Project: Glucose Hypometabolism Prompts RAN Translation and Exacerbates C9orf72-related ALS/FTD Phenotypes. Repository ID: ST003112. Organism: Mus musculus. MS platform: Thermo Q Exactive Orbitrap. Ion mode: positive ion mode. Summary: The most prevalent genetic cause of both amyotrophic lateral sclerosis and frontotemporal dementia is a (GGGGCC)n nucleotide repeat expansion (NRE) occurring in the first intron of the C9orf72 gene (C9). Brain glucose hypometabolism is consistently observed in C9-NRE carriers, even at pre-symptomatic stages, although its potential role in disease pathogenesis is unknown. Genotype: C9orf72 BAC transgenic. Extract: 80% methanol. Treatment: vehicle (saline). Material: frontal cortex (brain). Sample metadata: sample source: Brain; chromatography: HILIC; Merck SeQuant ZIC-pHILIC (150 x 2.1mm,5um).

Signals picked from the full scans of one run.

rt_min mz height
15.11 215.015 2.0e5
15.13 154.086 7.1e4
15.13 316.050 4.0e4
15.15 236.997 1.3e5
15.15 258.979 2.4e4
15.15 133.076 2.3e4
15.15 684.200 2.1e4
15.18 107.070 2.3e5
15.18 124.039 6.9e4
15.18 136.021 2.9e4
15.20 134.071 4.1e4
15.22 88.075 2.0e5
15.22 113.090 3.9e4
15.22 163.125 3.9e4
15.22 257.098 3.3e4
15.22 166.049 3.0e4
15.22 229.031 2.3e4
15.22 252.971 1.9e4
15.24 152.070 1.3e5
15.24 131.081 8.5e4
15.24 212.105 2.7e4
15.28 424.100 1.8e5
15.28 157.097 4.6e4
15.28 145.122 2.1e4
15.31 175.109 1.6e5
15.31 98.060 3.1e4
15.31 446.082 2.5e4
15.31 134.060 2.5e4
15.31 84.057 1.9e4
15.33 142.122 2.2e5
15.33 175.107 7.6e4
15.33 74.071 3.4e4
15.33 180.101 2.9e4
15.33 198.112 1.8e4
15.35 119.060 3.4e4
15.35 154.049 2.9e4
15.35 163.086 1.9e4
15.35 182.092 1.8e4
15.35 106.065 1.8e4
15.37 150.055 1.7e5
15.37 329.004 4.9e4
15.37 172.096 3.6e4
15.39 464.080 2.3e5
15.39 89.059 7.4e4
15.39 141.065 7.3e4
15.39 184.096 3.2e4
15.39 486.061 2.9e4
15.39 175.139 2.5e4
15.39 279.158 2.4e4
15.39 199.144 2.0e4
15.41 175.131 7.2e4
15.41 175.104 6.0e4
15.41 169.097 5.3e4
15.41 168.102 2.1e4
15.41 99.091 2.0e4
15.41 191.127 1.9e4
15.41 196.117 1.8e4
15.43 175.126 3.7e5
15.43 163.139 4.4e4
15.43 143.117 2.4e4
15.43 209.137 2.1e4
15.43 304.247 2.0e4
15.43 640.042 1.9e4
15.43 178.122 1.8e4
15.46 158.092 2.9e5
15.46 70.065 5.0e4
15.46 147.055 2.8e4
15.46 235.117 1.8e4
15.46 160.133 1.8e4
15.48 175.110 3.2e5
15.48 130.589 1.3e5
15.48 219.082 8.9e4
15.48 389.344 8.5e4
15.48 161.070 3.6e4
15.48 157.108 3.4e4
15.48 140.001 3.2e4
15.48 182.031 2.8e4
15.48 117.074 2.1e4
15.48 200.127 2.0e4
15.50 197.100 2.6e5
15.50 126.074 2.2e4
15.50 188.091 1.9e4
15.50 213.074 1.9e4
15.50 114.102 1.8e4
15.50 129.146 1.8e4
15.52 130.097 2.4e5
15.52 168.122 1.9e5
15.52 386.205 1.4e5
15.52 260.171 1.2e5
15.52 70.065 4.2e4
15.52 152.047 3.2e4
15.52 224.185 3.1e4
15.52 234.133 2.8e4
15.52 162.055 2.7e4
15.52 211.096 2.7e4
15.52 182.138 2.5e4
15.52 187.180 2.5e4
15.52 256.174 2.2e4
15.52 179.127 2.1e4
15.52 186.148 2.1e4
15.52 167.117 1.9e4
15.52 110.071 1.8e4
15.52 179.090 1.8e4
15.54 122.076 9.9e4
15.54 322.991 5.0e4
15.54 253.095 3.6e4
15.54 230.230 2.7e4
15.54 210.169 2.5e4
15.54 184.107 2.2e4
15.54 166.107 2.0e4
15.54 195.087 1.9e4
15.54 317.058 1.9e4
15.54 190.049 1.8e4
15.56 340.018 2.9e5
15.56 344.973 5.3e4
15.56 355.084 2.8e4
15.56 295.077 2.7e4
15.56 159.095 2.4e4
15.56 211.126 2.0e4
15.56 169.133 1.8e4
15.58 270.147 3.9e4
15.58 131.118 2.9e4
15.58 150.091 2.7e4
15.58 175.087 1.8e4
15.60 195.122 1.9e5
15.60 162.112 2.1e4
15.60 202.143 1.8e4
15.65 212.148 6.1e4
15.65 175.133 3.9e4
15.65 175.071 1.9e4
15.67 149.023 1.9e4
15.69 189.134 1.4e5
15.71 346.981 3.7e4
15.71 370.981 2.1e4
15.71 432.886 2.1e4
15.71 223.058 1.8e4
15.73 110.060 5.6e4
15.76 186.112 2.5e4
15.76 197.092 1.9e4
15.80 434.139 2.1e4
15.85 114.055 6.5e4
15.87 129.113 2.0e4
15.89 127.097 9.3e4
15.89 406.144 4.8e4
15.89 173.103 4.4e4
15.89 183.061 2.2e4
15.89 212.084 1.9e4
15.89 101.096 1.9e4
15.93 200.022 3.8e4
15.93 598.066 2.4e4
15.96 222.004 2.8e4
15.98 163.127 3.8e4
16.05 199.038 2.6e4
16.07 158.164 2.1e4
16.09 128.081 7.5e4
16.09 138.102 1.9e4
16.18 88.112 5.4e4
16.20 116.081 2.6e4
16.25 163.125 4.6e4
16.27 164.929 9.3e4
16.45 113.107 5.2e4
16.45 198.123 2.2e4
16.52 188.175 5.9e4
16.52 210.956 2.9e4
16.54 100.075 1.9e5
16.54 226.987 2.4e4
16.59 165.102 2.7e4
16.61 322.909 4.0e4
16.66 393.296 6.2e4
16.66 242.906 2.2e4
16.66 250.177 1.8e4
16.68 185.114 7.6e4
16.73 146.018 3.1e4
16.73 454.867 2.6e4
16.73 135.101 2.1e4
16.73 178.143 1.9e4
16.75 153.065 3.5e4
16.75 400.886 2.6e4
16.75 378.899 1.9e4
16.77 315.970 2.1e4
16.79 104.992 7.3e4
16.82 339.969 3.7e4
16.86 245.070 3.8e4
16.88 96.044 1.0e5
16.88 222.000 6.8e4
16.93 94.065 3.0e4
16.93 133.076 2.3e4
16.93 134.060 1.8e4
16.98 153.065 4.0e4
17.00 293.988 5.8e4
17.00 179.081 2.0e4
17.02 106.971 2.7e4
17.02 536.860 2.3e4
17.02 316.079 1.8e4
17.09 163.127 3.7e4
17.09 149.059 2.4e4
17.09 178.086 2.0e4
17.11 405.198 7.3e4
17.11 250.050 7.3e4
17.11 261.120 6.8e4
17.11 193.094 3.0e4
17.25 351.936 5.4e4
17.27 204.086 1.9e4
17.29 236.072 2.5e4
17.29 247.096 2.1e4
17.29 197.016 2.0e4
17.32 240.011 8.6e4
17.32 161.117 4.3e4
17.32 186.995 4.0e4
17.34 239.027 3.5e4
17.34 418.891 3.3e4
17.36 344.057 4.6e4
17.38 322.076 1.3e5
17.41 374.902 4.9e4
17.41 257.099 4.3e4
17.41 235.080 3.6e4
17.41 153.065 3.4e4
17.43 186.034 3.7e5
17.43 227.060 2.9e5
17.43 203.060 1.2e5
17.43 264.010 6.3e4
17.43 253.179 2.4e4
17.45 198.000 8.2e4
17.45 375.936 3.4e4
17.45 234.917 2.6e4
17.45 211.126 1.9e4
17.47 162.034 7.3e4
17.47 298.943 5.9e4
17.47 167.048 2.5e4
17.50 258.021 4.5e4
17.50 216.011 4.4e4
17.50 173.077 2.9e4
17.52 146.165 1.1e5
17.52 204.044 9.4e4
17.52 168.945 6.9e4
17.52 144.927 6.7e4
24.29 158.153 9.2e4
24.29 175.118 2.8e4
24.29 171.149 1.9e4
24.35 212.094 4.9e4
24.35 170.096 2.2e4
25.30 180.159 9.5e4
25.30 154.158 6.8e4
25.36 186.995 3.5e4
25.36 269.975 2.8e4
